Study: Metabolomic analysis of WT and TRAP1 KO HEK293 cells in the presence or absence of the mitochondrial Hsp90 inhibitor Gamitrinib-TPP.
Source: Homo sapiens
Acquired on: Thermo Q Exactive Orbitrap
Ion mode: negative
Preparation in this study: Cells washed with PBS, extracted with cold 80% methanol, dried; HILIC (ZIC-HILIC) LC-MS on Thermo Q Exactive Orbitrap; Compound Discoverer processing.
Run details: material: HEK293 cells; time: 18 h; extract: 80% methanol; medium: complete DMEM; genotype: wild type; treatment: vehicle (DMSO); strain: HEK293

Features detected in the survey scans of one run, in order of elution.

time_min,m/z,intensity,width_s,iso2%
3.15,252.981,5.4e4,20,-
3.15,155.010,2.9e4,33,-
3.15,127.999,2.8e4,33,-
3.17,194.989,4.0e5,16,-
3.17,197.963,3.7e5,14,-
3.17,248.961,2.7e5,8,-
3.17,226.979,2.5e5,12,-
3.17,170.944,1.0e5,16,-
3.17,135.045,9.9e4,15,-
3.17,233.041,7.4e4,30,-
3.17,152.978,5.9e4,12,-
3.17,293.062,3.6e4,37,-
3.17,180.973,3.3e4,14,-
3.19,182.046,5.9e4,26,-
3.19,219.010,3.6e4,18,-
3.19,136.027,3.4e4,130,-
3.19,149.061,3.3e4,12,-
3.21,112.955,6.4e4,7,-
3.21,113.018,6.4e4,12,-
3.21,112.979,4.2e4,17,-
3.24,112.982,2.4e5,18,-
3.24,91.030,9.8e4,20,-
3.24,101.981,6.2e4,29,-
3.24,141.012,5.2e4,56,-
3.24,103.977,3.4e4,13,-
3.24,145.015,3.0e4,70,-
3.26,135.045,1.0e5,8,-
3.26,130.041,3.0e4,21,-
3.28,112.954,8.5e4,18,-
3.28,165.979,2.9e4,16,-
3.28,101.002,2.9e4,14,-
3.32,163.040,6.1e4,41,-
3.32,165.056,2.8e4,33,-
3.35,356.104,2.5e5,29,-
3.37,149.061,4.8e4,49,-
3.39,129.051,6.9e4,29,-
3.39,129.060,5.6e4,38,-
3.41,211.059,2.3e5,40,-
3.41,332.059,6.3e4,32,-
3.41,214.033,2.9e4,40,-
3.41,345.016,2.8e4,76,-
3.43,296.083,7.3e4,29,-
3.43,155.010,2.9e4,11,-
3.46,187.015,6.2e4,38,-
3.46,357.108,3.8e4,25,-
3.46,129.062,3.0e4,37,-
3.48,141.023,4.1e4,20,-
3.50,130.041,3.1e4,29,-
3.52,129.052,7.0e4,27,-
3.52,141.012,5.2e4,16,-
3.63,91.030,9.5e4,8,-
3.66,93.021,2.9e4,185,-
3.70,257.078,2.9e4,25,-
3.72,293.055,3.3e4,25,-
3.75,248.974,4.6e4,62,-
3.77,171.012,8.3e4,27,-
3.77,317.099,6.0e4,27,-
3.77,121.944,2.8e4,145,-
3.79,141.023,4.8e4,31,-
3.86,116.026,1.3e5,342,-
3.86,91.030,9.4e4,25,-
3.86,109.004,2.9e4,31,-
3.88,129.020,1.3e5,286,-
3.88,141.012,5.5e4,138,-
3.90,119.947,1.3e5,216,-
3.92,125.036,2.7e5,27,-
3.92,155.010,2.9e4,15,-
3.95,165.078,1.9e5,23,-
3.99,135.045,1.2e5,32,-
4.06,155.010,2.7e4,8,-
4.08,141.023,4.5e4,45,-
4.08,123.902,3.1e4,72,-
4.08,116.935,2.8e4,85,-
4.17,202.109,7.0e4,33,-
4.17,236.093,3.6e4,29,-
4.19,150.056,9.8e4,8,-
4.19,104.021,7.4e4,175,-
4.21,135.045,1.3e5,231,-
4.24,91.030,8.6e4,21,-
4.24,130.041,2.7e4,28,-
4.30,356.048,3.9e4,24,-
4.30,147.012,2.7e4,24,-
4.37,150.056,1.7e5,12,-
4.37,435.053,8.8e4,24,-
4.37,411.008,5.4e4,25,-
4.37,391.006,4.0e4,26,-
4.39,136.015,1.6e5,294,-
4.39,375.031,1.2e5,24,-
4.39,206.041,4.8e4,24,-
4.39,138.056,4.3e4,42,-
4.39,170.833,4.0e4,147,-
4.39,165.056,3.1e4,32,-
4.39,109.004,2.8e4,104,-
4.41,204.043,1.5e5,22,-
4.41,250.070,4.0e4,21,-
4.41,438.027,3.0e4,28,-
4.41,124.015,2.9e4,191,-
4.45,457.035,6.9e4,29,-
4.45,144.042,6.6e4,322,-
4.50,371.060,1.3e5,29,-
4.52,242.177,3.3e4,89,-
4.56,166.051,1.5e5,28,-
4.56,148.052,3.4e4,109,-
4.58,197.043,1.1e5,24,-
4.58,142.975,4.5e4,293,-
4.58,172.999,3.9e4,20,-
4.58,152.010,3.6e4,161,-
4.63,141.023,4.2e4,13,-
4.65,141.013,5.1e4,36,-
4.67,172.098,3.8e4,35,-
4.74,149.061,2.7e4,9,-
4.79,128.026,2.9e4,169,-
4.81,91.030,8.7e4,11,-
4.92,112.024,5.0e4,24,-
4.92,281.089,3.0e4,16,-
4.94,192.067,1.3e5,20,-
4.99,141.023,5.6e4,51,-
5.03,105.017,1.4e5,168,-
5.03,128.018,1.4e5,23,-
5.03,158.082,9.4e4,36,-
5.08,248.974,4.7e4,31,-
5.12,141.012,6.0e4,30,-
5.17,126.002,7.0e4,20,-
5.19,241.120,4.1e4,16,-
5.19,130.041,3.3e4,12,-
5.19,159.031,3.1e4,58,-
5.19,155.010,2.7e4,30,-
5.21,169.992,1.1e5,17,-
5.21,91.030,9.4e4,9,-
5.28,149.061,2.8e4,154,-
5.30,188.093,5.7e4,17,-
5.32,249.063,3.2e4,21,-
5.39,272.058,7.3e4,17,-
5.39,275.032,4.9e4,16,-
5.39,248.013,3.4e4,16,-
5.41,146.966,3.5e5,200,-
5.44,178.051,4.1e5,16,-
5.48,91.030,6.7e4,13,-
5.55,158.119,3.4e4,17,-
5.57,186.150,3.1e4,20,-
5.57,290.161,2.8e4,17,-
5.59,141.012,6.3e4,51,-
5.68,134.047,4.1e5,24,-
5.84,257.078,5.3e4,17,-
5.84,174.023,2.9e4,16,-
5.86,146.028,8.9e4,16,-
5.86,141.012,6.3e4,60,-
5.86,203.002,3.4e4,20,-
5.86,186.114,3.4e4,17,-
5.88,176.039,5.4e4,15,-
5.95,286.974,6.7e4,135,-
5.95,147.066,6.1e4,19,-
5.95,352.947,2.8e4,81,-
6.06,133.992,9.3e4,20,-
6.08,209.005,5.1e4,215,-
6.10,265.095,4.5e4,19,-
6.10,148.062,2.7e4,25,-
6.13,143.992,2.0e5,144,-
6.22,243.062,6.7e4,17,-
6.24,177.023,2.9e4,14,-
6.26,141.023,6.9e4,76,-
6.30,195.088,5.3e4,17,-
6.32,245.078,3.0e5,17,-
6.32,155.033,6.5e4,15,-
6.32,172.135,6.0e4,14,-
6.32,216.124,4.5e4,15,-
6.32,232.156,3.1e4,14,-
6.34,151.061,7.8e4,23,-
6.34,202.109,4.0e4,15,-
6.36,158.119,7.0e4,14,-
6.36,358.149,4.1e4,17,-
6.36,283.052,2.8e4,14,-
6.39,305.099,1.2e5,15,-
6.39,281.055,9.2e4,15,-
6.39,276.146,6.3e4,14,-
6.39,142.996,6.0e4,110,-
6.41,144.103,4.8e4,17,-
6.41,308.074,2.9e4,19,-
6.43,242.013,3.0e4,19,-
6.45,234.976,3.4e4,34,-
6.52,141.012,7.4e4,90,-
6.54,155.009,2.7e4,25,-
6.58,141.013,7.1e4,57,-
6.63,284.030,2.7e4,89,-
6.65,345.016,7.1e4,83,-
6.67,381.010,6.4e4,57,-
6.67,344.959,4.1e4,94,-
6.67,336.899,3.9e4,59,-
6.67,368.977,3.6e4,95,-
6.67,400.999,3.3e4,81,-
6.72,162.023,1.4e5,15,-
6.72,463.012,3.8e4,36,-
6.72,285.026,2.8e4,64,-
6.74,179.035,1.2e5,21,-
6.74,302.948,3.4e4,134,-
6.74,360.990,2.7e4,85,-
6.76,274.037,4.5e4,15,-
6.76,238.995,3.5e4,74,-
6.76,226.084,3.2e4,15,-
6.78,365.032,8.1e4,55,-
6.78,410.988,4.1e4,82,-
6.78,256.996,2.9e4,34,-
6.81,246.981,1.9e5,205,-
6.81,447.035,4.9e4,43,-
6.85,147.045,5.5e4,7,-
6.92,202.030,3.2e4,13,-
6.94,110.976,7.2e4,18,-
6.94,187.109,3.7e4,14,-
6.94,552.093,2.7e4,14,-
6.96,147.045,4.3e5,6,-
6.96,248.054,7.4e4,19,-
6.96,470.090,4.2e4,18,-
6.96,434.042,3.2e4,15,-
6.96,368.013,2.7e4,14,-
6.98,169.012,3.7e4,18,-
6.98,338.037,2.9e4,17,-
6.98,203.030,2.9e4,127,-
6.98,389.089,2.8e4,11,-
7.00,351.133,3.9e5,13,-
7.00,328.078,3.2e5,16,-
7.00,204.064,1.8e5,18,-
7.00,433.136,8.5e4,10,-
7.00,384.045,2.7e4,13,-
7.02,222.031,2.1e5,19,36
7.02,165.069,1.4e5,14,-
7.02,286.068,1.2e5,15,-
7.02,262.049,1.1e5,15,-
7.02,410.081,1.1e5,16,-
7.02,232.059,9.1e4,16,-
7.02,352.039,7.1e4,16,-
7.02,344.052,5.6e4,15,-
7.02,486.067,3.5e4,15,-
7.04,249.050,2.4e5,16,-
7.04,260.060,2.0e5,16,-
7.04,306.084,1.1e5,16,-
7.04,322.061,6.6e4,15,-
7.04,515.139,4.2e4,10,-
7.04,493.145,3.4e4,9,-
7.04,304.034,2.9e4,13,-
7.04,192.067,2.8e4,15,-
7.06,164.065,2.1e5,16,-
7.06,164.079,1.6e5,15,-
7.06,388.087,9.3e4,18,-
7.06,368.071,7.4e4,15,-
7.06,164.126,6.0e4,14,-
7.06,404.064,4.7e4,16,-
7.06,155.010,3.4e4,93,-
7.08,319.074,6.2e4,12,-
7.08,492.084,3.8e4,18,-
7.08,450.074,3.4e4,18,-
7.13,235.073,3.6e4,14,-
7.13,216.990,3.2e4,12,-
7.13,399.151,2.9e4,7,-
7.15,160.062,6.1e4,15,-
7.17,214.016,1.3e5,15,-
7.17,130.080,7.3e4,20,-
7.17,176.039,3.7e4,24,-
7.17,119.039,3.2e4,25,-
7.19,130.082,2.4e5,7,-
7.19,317.148,2.0e5,10,-
7.19,130.126,1.4e5,12,-
7.19,141.022,6.6e4,40,-
7.19,173.046,3.3e4,86,-
7.21,130.103,4.2e4,14,-
7.21,280.078,2.9e4,12,-
7.23,133.051,1.0e5,15,-
7.23,252.083,7.6e4,15,-
7.23,285.089,4.5e4,10,-
7.23,310.068,4.3e4,14,-
7.25,294.094,3.0e5,16,-
7.25,131.085,1.7e5,16,-
7.25,376.097,1.1e5,15,-
7.25,158.082,8.6e4,28,-
7.25,288.077,8.3e4,14,-
7.25,334.086,7.1e4,14,-
7.25,365.167,5.6e4,10,-
7.25,202.030,3.3e4,17,-
7.25,425.176,2.9e4,9,-
7.25,107.025,2.7e4,21,-
7.27,283.164,3.1e5,12,-
7.27,226.075,2.8e5,16,-
7.27,228.065,1.1e5,15,-
7.27,158.119,6.6e4,12,-
7.27,273.101,3.0e4,36,-
7.27,160.008,2.7e4,11,-
7.29,130.083,3.2e5,16,-
7.29,130.098,5.0e4,7,-
7.29,219.088,4.4e4,17,-
7.29,392.070,3.2e4,19,-
7.29,274.097,2.7e4,10,-
7.31,437.214,1.9e5,9,-
7.31,130.049,1.2e5,11,-
7.31,371.180,5.5e4,12,-
7.31,349.077,2.8e4,14,-
7.33,322.077,9.7e4,12,-
7.33,184.098,5.9e4,17,-
7.33,219.101,4.5e4,14,-
7.33,244.100,2.9e4,14,-
7.33,344.133,2.8e4,9,-
7.33,321.081,2.7e4,6,-
7.35,254.080,3.5e5,12,30
7.35,146.082,8.6e4,14,-
7.35,316.081,4.6e4,10,-
7.35,303.081,4.2e4,12,-
7.35,202.109,3.8e4,14,-
7.35,128.005,3.0e4,205,-
7.35,398.084,2.9e4,12,-
7.35,240.086,2.8e4,11,-
7.37,267.074,2.5e5,17,-
7.37,176.093,1.9e5,15,-
7.37,382.110,1.6e5,14,-
7.37,218.115,8.5e4,14,-
7.37,464.113,5.4e4,12,-
7.37,322.088,4.4e4,14,-
7.37,276.062,4.2e4,15,-
7.37,459.197,4.1e4,6,-
7.39,141.012,5.8e4,5,-
7.39,207.078,3.4e4,16,-
7.39,404.092,3.4e4,12,-
7.39,382.097,2.8e4,12,-
7.43,141.031,1.5e5,25,-
7.45,141.012,6.2e4,10,-
7.48,212.054,6.7e4,14,-
7.50,196.073,9.6e4,13,-
7.52,130.080,9.8e4,14,-
7.52,147.066,8.8e4,14,-
7.52,283.128,3.4e4,11,-
7.54,148.008,4.0e4,16,-
7.54,119.040,2.7e4,16,-
7.58,437.108,2.8e4,13,-
7.60,215.065,1.8e5,21,-
7.60,131.085,1.5e5,18,-
7.60,354.102,1.2e5,21,-
7.60,288.077,8.9e4,16,-
7.60,252.083,7.8e4,16,-
7.60,141.011,6.9e4,18,-
7.60,130.095,6.2e4,18,-
7.60,214.070,5.8e4,39,-
7.60,425.176,3.5e4,10,-
7.60,343.173,3.3e4,9,-
7.60,162.042,3.3e4,31,-
7.62,283.164,3.9e5,15,-
7.62,130.083,2.5e5,13,-
7.62,188.046,2.5e5,20,31
7.62,130.091,1.6e5,18,-
7.62,130.127,1.1e5,12,-
7.62,198.075,1.0e5,18,-
7.62,121.051,8.6e4,16,-
7.62,370.080,7.1e4,18,-
7.62,304.053,5.0e4,18,-
7.62,318.055,4.9e4,15,-
7.62,458.100,4.4e4,18,-
7.62,130.071,3.7e4,12,-
7.62,130.099,3.6e4,14,-
7.62,295.097,3.3e4,15,-
7.62,416.089,3.2e4,39,-
7.62,400.058,3.1e4,15,-
7.62,534.084,3.0e4,34,-
7.62,119.039,2.8e4,7,-
7.64,181.072,2.8e5,16,-
7.64,272.099,1.8e5,18,-
7.64,170.080,1.6e5,39,-
7.64,334.086,8.0e4,15,-
7.64,365.167,4.9e4,11,-
7.64,130.097,3.6e4,14,-
7.64,310.068,3.5e4,14,-
7.64,302.948,3.0e4,44,-
7.66,130.082,2.8e5,15,-
7.66,190.072,2.4e5,14,-
7.66,144.067,2.0e5,16,-
7.66,436.106,7.9e4,20,-
7.66,169.062,7.1e4,19,-
7.66,452.083,5.1e4,20,-
7.66,202.029,4.1e4,9,-
7.66,355.104,3.1e4,16,-
7.66,340.924,2.9e4,346,-
7.68,181.051,4.8e5,15,-
7.68,518.109,5.1e4,35,-
7.68,231.045,4.9e4,15,-
7.71,141.011,6.8e4,22,-
7.71,224.023,3.3e4,37,-
7.73,216.088,5.9e4,22,-
7.73,278.987,3.6e4,54,-
7.75,172.062,8.9e4,17,-
7.77,94.991,1.0e5,22,-
7.77,141.023,8.9e4,48,-
7.77,141.012,8.3e4,27,-
7.77,196.029,6.2e4,16,-
7.77,119.039,3.4e4,12,-
7.79,142.996,4.1e4,22,-
7.79,248.974,2.9e4,37,-
7.79,192.959,2.9e4,52,-
7.81,236.993,1.1e5,177,-
7.81,232.925,7.6e4,21,-
7.81,336.964,3.6e4,52,-
7.81,142.025,3.6e4,9,-
7.83,326.125,4.3e5,13,-
7.83,447.035,6.4e4,14,-
7.83,408.128,4.4e4,12,-
7.83,178.018,2.7e4,14,-
